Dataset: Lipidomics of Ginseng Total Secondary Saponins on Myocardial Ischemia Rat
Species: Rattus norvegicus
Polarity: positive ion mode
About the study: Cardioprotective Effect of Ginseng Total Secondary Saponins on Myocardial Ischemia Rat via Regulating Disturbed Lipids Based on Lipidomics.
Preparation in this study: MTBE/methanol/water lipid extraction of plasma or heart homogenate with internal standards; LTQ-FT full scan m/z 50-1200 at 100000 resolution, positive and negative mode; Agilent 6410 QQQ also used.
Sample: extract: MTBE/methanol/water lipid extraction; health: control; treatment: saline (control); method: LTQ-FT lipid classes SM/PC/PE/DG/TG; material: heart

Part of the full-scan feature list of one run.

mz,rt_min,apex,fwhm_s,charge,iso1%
696.536,3.97,1.4e3,9,-,-
696.537,4.40,2.2e3,15,-,-
792.595,4.46,2.2e3,38,-,-
928.665,4.46,1.4e3,10,-,-
696.537,5.40,1.7e3,20,-,-
696.538,5.71,2.1e3,22,-,-
816.585,5.71,1.3e3,12,-,-
809.622,5.88,1.6e3,16,-,-
809.623,6.37,1.1e3,12,-,-
703.500,6.93,2.2e3,17,-,-
697.541,7.32,1.4e3,6,-,-
685.233,8.68,2.1e3,9,-,-
526.331,9.01,1.0e3,7,-,-
645.211,9.69,2.6e3,5,-,-
681.518,9.84,1.9e3,16,-,-
645.211,9.86,2.2e3,26,-,-
441.188,9.88,1.8e3,13,-,-
566.428,9.88,1.6e3,19,-,-
468.405,9.90,2.2e3,10,-,-
713.248,9.93,1.8e3,22,-,-
712.195,10.02,2.1e3,16,-,-
815.492,10.20,1.0e3,5,-,-
426.218,10.22,2.6e3,12,-,-
536.371,10.24,2.6e3,6,-,-
810.626,10.45,2.6e3,28,-,-
679.453,10.61,2.1e3,8,-,-
645.211,10.65,2.7e3,9,-,-
502.292,10.68,2.5e3,9,-,-
793.557,14.96,2.6e3,15,-,-
788.617,15.19,2.6e3,4,-,-
813.657,15.57,2.6e3,7,-,-
717.467,15.64,2.5e3,8,-,-
898.747,15.66,2.5e3,9,-,-
910.735,16.22,2.7e3,7,-,-
867.740,16.22,2.4e3,7,-,-
893.756,16.22,2.0e3,6,-,-
591.240,16.24,2.1e3,8,-,-
898.785,16.78,2.1e3,17,-,-
786.600,16.81,2.5e3,16,-,-
793.557,16.81,1.9e3,5,-,-
591.241,16.83,2.5e3,24,-,-
901.805,16.90,2.5e3,9,-,-
803.542,16.92,1.4e3,5,-,-
794.603,16.94,2.2e3,7,-,-
878.757,17.11,2.3e3,13,-,-
905.796,17.24,1.8e3,15,-,-
566.427,17.34,2.3e3,6,-,-
875.789,17.38,2.3e3,26,-,-
830.551,17.48,2.6e3,5,-,-
810.599,17.48,2.2e3,9,-,-
849.773,17.50,1.9e3,5,-,-
918.848,17.52,2.5e3,9,-,-
902.819,17.59,2.6e3,12,-,-
792.552,17.61,1.6e3,4,-,-
830.551,17.64,1.5e3,8,-,-
851.788,17.70,2.4e3,9,-,-
591.240,17.91,2.4e3,35,-,-
901.762,17.91,2.2e3,12,-,-
958.880,17.93,2.6e3,5,-,-
830.550,17.94,2.2e3,11,-,-
718.470,17.96,2.3e3,19,-,-
816.583,17.96,1.9e3,13,-,-
902.818,17.98,1.8e3,9,-,-
815.491,17.98,1.4e3,28,-,-
681.518,18.09,2.5e3,12,-,-
792.553,18.14,1.6e3,19,-,-
588.409,18.16,2.5e3,9,-,-
872.771,18.20,1.9e3,18,-,-
681.518,18.34,2.6e3,6,-,-
803.542,18.34,2.0e3,49,-,-
875.789,18.34,2.0e3,23,-,-
894.847,18.36,2.3e3,8,1,76
900.801,18.36,2.3e3,19,-,-
902.817,18.36,2.2e3,20,-,-
815.491,18.45,1.5e3,13,-,-
905.679,18.66,2.3e3,17,-,-
681.518,18.66,2.0e3,15,-,-
1062.966,18.68,2.4e3,6,-,-
960.895,18.68,2.4e3,12,-,-
935.883,18.70,2.4e3,8,-,-
830.552,18.74,2.0e3,14,-,-
900.804,18.74,1.6e3,9,-,-
588.410,18.81,2.2e3,25,-,-
848.771,18.83,2.5e3,15,-,-
803.544,18.83,2.1e3,7,-,-
927.661,18.83,1.4e3,10,-,-
813.657,18.84,2.3e3,12,-,-
902.817,18.84,1.8e3,5,-,-
815.491,19.04,1.3e3,13,-,-
413.266,19.08,1.8e3,6,-,-
875.791,19.20,1.7e3,8,-,-
877.804,19.24,1.7e3,21,-,-
591.241,19.26,2.4e3,15,-,-
819.518,19.33,1.0e3,8,-,-
718.535,19.39,1.4e3,4,-,-
718.470,19.44,1.4e3,12,-,-
962.912,19.46,1.8e3,8,-,-
874.787,19.62,1.7e3,23,-,-
566.428,19.62,1.6e3,12,-,-
902.818,19.64,1.4e3,7,-,-
